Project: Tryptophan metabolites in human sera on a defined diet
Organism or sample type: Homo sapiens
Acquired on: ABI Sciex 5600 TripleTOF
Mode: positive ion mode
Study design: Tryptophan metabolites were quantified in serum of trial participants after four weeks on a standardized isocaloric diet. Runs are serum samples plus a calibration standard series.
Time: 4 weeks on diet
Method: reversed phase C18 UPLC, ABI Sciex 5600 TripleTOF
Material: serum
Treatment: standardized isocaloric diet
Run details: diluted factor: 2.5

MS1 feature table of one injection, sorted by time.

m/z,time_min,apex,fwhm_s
193.144,0.16,7.7e1,30
141.082,0.19,1.3e2,37
169.116,0.19,7.6e1,25
180.120,0.19,6.0e1,21
125.998,0.23,2.0e2,14
142.100,0.23,1.9e2,9
235.197,0.23,1.8e2,34
181.952,0.23,1.7e2,23
466.506,0.23,1.7e2,11
202.131,0.23,1.7e2,11
144.974,0.23,1.7e2,11
185.115,0.23,1.6e2,9
146.072,0.23,1.4e2,11
133.041,0.23,9.2e1,21
258.920,0.27,1.9e2,28
218.129,0.27,9.8e1,18
245.882,0.27,9.4e1,11
237.967,0.27,8.2e1,16
137.145,0.27,7.0e1,23
135.010,0.27,5.4e1,16
88.085,0.27,4.7e1,18
139.052,0.27,4.6e1,16
156.083,0.31,4.4e1,21
97.074,0.35,3.7e1,16
158.019,0.39,8.1e1,30
131.942,0.39,8.0e1,18
125.073,0.39,5.2e1,18
139.088,0.39,4.2e1,21
97.110,0.39,3.2e1,14
353.361,0.42,6.1e2,21
465.506,0.42,4.7e2,14
303.920,0.42,3.2e2,9
327.117,0.42,3.1e2,14
384.352,0.42,2.8e2,16
281.083,0.42,2.4e2,14
273.923,0.42,2.4e2,16
369.364,0.42,2.3e2,14
169.211,0.42,1.9e2,16
160.979,0.42,1.9e2,12
197.929,0.42,1.8e2,18
